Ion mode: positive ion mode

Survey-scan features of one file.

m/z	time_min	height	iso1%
592.568	16.09	1.3e2	55
648.637	16.09	8.3e1	-
568.566	16.10	1.1e2	-
590.553	16.12	1.1e2	60
634.611	16.12	1.0e2	52
594.583	16.13	1.4e2	-
602.554	16.13	8.6e1	55
648.627	16.13	8.3e1	64
578.554	16.14	1.4e2	48
566.553	16.14	1.3e2	-
582.578	16.17	9.1e1	53
336.316	16.19	1.0e3	30
319.294	16.19	3.0e2	23
226.948	16.19	9.2e1	-
290.206	16.20	1.1e2	-
610.610	16.22	8.4e1	-
578.548	16.23	1.2e2	-
578.556	16.24	1.2e2	-
646.610	16.24	8.6e1	-
582.581	16.26	1.1e2	-
594.580	16.27	1.1e2	-
596.595	16.27	8.8e1	-
636.623	16.29	8.8e1	-
552.544	16.30	9.9e1	-
576.544	16.31	9.0e1	-
648.624	16.32	8.8e1	-
548.508	16.32	8.5e1	-
580.568	16.33	1.4e2	-
620.593	16.37	1.0e2	-
562.526	16.37	9.3e1	-
552.538	16.38	1.1e2	-
576.536	16.40	9.4e1	-
610.600	16.40	9.4e1	-
604.569	16.40	1.1e2	-
568.568	16.40	1.0e2	-
622.615	16.40	1.0e2	-
564.542	16.42	1.1e2	-
578.556	16.44	1.1e2	-
594.588	16.47	1.2e2	-
576.533	16.47	9.1e1	-
636.627	16.51	9.1e1	-
101.068	16.52	1.4e2	-
618.583	16.52	1.1e2	-
564.533	16.52	8.9e1	-
324.319	16.55	1.7e2	-
622.608	16.56	9.8e1	-
596.601	16.56	9.4e1	-
634.610	16.59	9.6e1	-
580.572	16.60	1.1e2	50
606.589	16.62	1.0e2	-
622.607	16.64	9.2e1	-
636.624	16.65	8.3e1	55
620.598	16.66	1.0e2	-
413.254	16.68	1.5e3	-
414.262	16.68	5.2e2	20
391.278	16.68	3.2e2	-
803.528	16.68	2.4e2	60
149.018	16.68	1.0e2	-
564.531	16.70	9.2e1	-
393.288	16.71	4.4e2	31
430.912	16.72	8.6e1	-
648.634	16.74	8.4e1	-
580.571	16.75	1.0e2	-
592.560	16.76	1.1e2	-
618.582	16.77	9.9e1	59
564.537	16.77	9.3e1	-
226.949	16.79	1.5e2	-
632.597	16.80	9.5e1	-
606.583	16.84	1.2e2	-
576.539	16.84	8.7e1	-
592.569	16.86	1.1e2	-
648.623	16.86	9.4e1	-
580.564	16.87	1.1e2	-
596.596	16.87	9.6e1	-
564.540	16.88	9.3e1	-
608.598	16.90	1.1e2	-
578.552	16.90	1.1e2	-
393.290	16.90	2.9e2	27
618.584	16.90	1.0e2	-
536.157	16.91	1.4e2	49
537.151	16.91	9.1e1	-
610.605	16.92	9.2e1	-
226.947	16.93	1.5e2	-
552.538	16.93	9.4e1	-
646.612	16.94	8.6e1	-
576.529	16.95	9.1e1	58
594.578	16.96	1.1e2	-
265.960	16.96	8.4e1	-
430.904	16.96	8.3e1	-
251.176	17.00	1.3e2	-
338.293	17.01	2.6e3	-
675.661	17.02	4.2e3	49
338.869	17.02	1.9e3	-
340.372	17.02	1.3e3	8
339.127	17.02	1.2e3	-
340.023	17.02	1.0e3	-
321.306	17.02	8.8e2	30
339.874	17.02	7.4e2	-
338.768	17.02	7.2e2	-
340.774	17.02	6.2e2	-
339.646	17.02	5.0e2	-
406.319	17.02	4.7e2	24
340.162	17.02	3.3e2	-
340.266	17.02	3.2e2	-
341.293	17.02	3.2e2	-
340.920	17.02	3.0e2	-
341.152	17.02	2.7e2	-
338.999	17.02	2.5e2	-
266.167	17.02	2.2e2	-
339.788	17.02	2.1e2	-
339.507	17.02	1.9e2	-
407.320	17.02	1.2e2	-
303.298	17.02	1.2e2	-
341.524	17.02	1.2e2	-
340.656	17.02	9.6e1	-
284.180	17.02	9.2e1	-
360.319	17.03	2.4e2	29
228.191	17.03	2.3e2	19
340.529	17.03	1.8e2	-
698.646	17.03	1.4e2	30
649.639	17.03	9.6e1	-
250.169	17.04	7.4e2	-
312.321	17.04	4.5e2	26
538.526	17.06	9.7e1	-
582.577	17.08	1.2e2	-
596.597	17.08	1.2e2	-
619.583	17.08	8.4e1	-
158.961	17.09	9.6e1	-
606.583	17.10	1.7e2	49
554.551	17.10	9.3e1	-
620.595	17.11	1.4e2	-
634.613	17.11	1.3e2	-
610.612	17.11	1.1e2	-
618.583	17.12	1.3e2	-
624.627	17.12	9.8e1	-
588.537	17.12	8.9e1	-
618.576	17.12	1.2e2	-
664.649	17.12	1.1e2	-
658.613	17.12	9.1e1	67
524.507	17.12	8.4e1	-
606.577	17.13	1.4e2	57
552.537	17.13	1.2e2	50
548.508	17.13	8.7e1	-
580.568	17.14	1.6e2	-
660.624	17.14	1.1e2	-
630.579	17.14	1.0e2	-
638.633	17.14	9.5e1	-
564.535	17.15	1.3e2	49
568.560	17.16	1.1e2	-
622.610	17.17	1.5e2	-
646.614	17.17	1.2e2	58
644.596	17.17	9.9e1	-
620.597	17.17	1.4e2	-
536.506	17.17	9.1e1	-
676.653	17.17	8.7e1	-
609.591	17.17	8.4e1	-
566.549	17.18	1.3e2	-
604.565	17.18	1.3e2	-
568.568	17.18	1.0e2	-
576.537	17.18	1.0e2	-
621.593	17.18	9.9e1	-
635.605	17.18	9.2e1	-
609.599	17.18	8.6e1	-
592.566	17.19	1.5e2	-
590.551	17.19	1.3e2	-
576.530	17.19	1.1e2	-
550.522	17.19	1.1e2	-
552.533	17.20	1.3e2	-
650.634	17.20	1.2e2	-
658.603	17.20	9.1e1	-
594.580	17.22	1.6e2	58
634.616	17.22	1.3e2	-
624.624	17.22	9.8e1	-
538.524	17.22	9.7e1	-
638.640	17.22	9.6e1	-
608.597	17.23	1.5e2	-
548.501	17.23	8.3e1	-
602.550	17.23	9.7e1	-
578.553	17.25	1.3e2	-
742.482	17.27	4.9e2	54
663.441	17.27	3.7e2	55
540.535	17.27	8.6e1	-
685.420	17.28	1.4e3	50
694.483	17.28	5.7e2	49
708.499	17.28	5.1e2	51
763.501	17.28	5.0e2	-
764.511	17.28	4.1e2	37
750.508	17.28	2.1e2	60
680.471	17.28	9.7e1	-
688.657	17.28	8.6e1	-
596.590	17.28	1.2e2	-
751.502	17.29	1.0e2	-
536.510	17.30	8.7e1	-
622.609	17.31	1.4e2	-
552.535	17.31	1.2e2	-
580.565	17.32	1.5e2	-
618.579	17.32	1.3e2	-
662.634	17.32	9.5e1	-
579.551	17.32	8.4e1	-
421.321	17.33	2.4e2	34
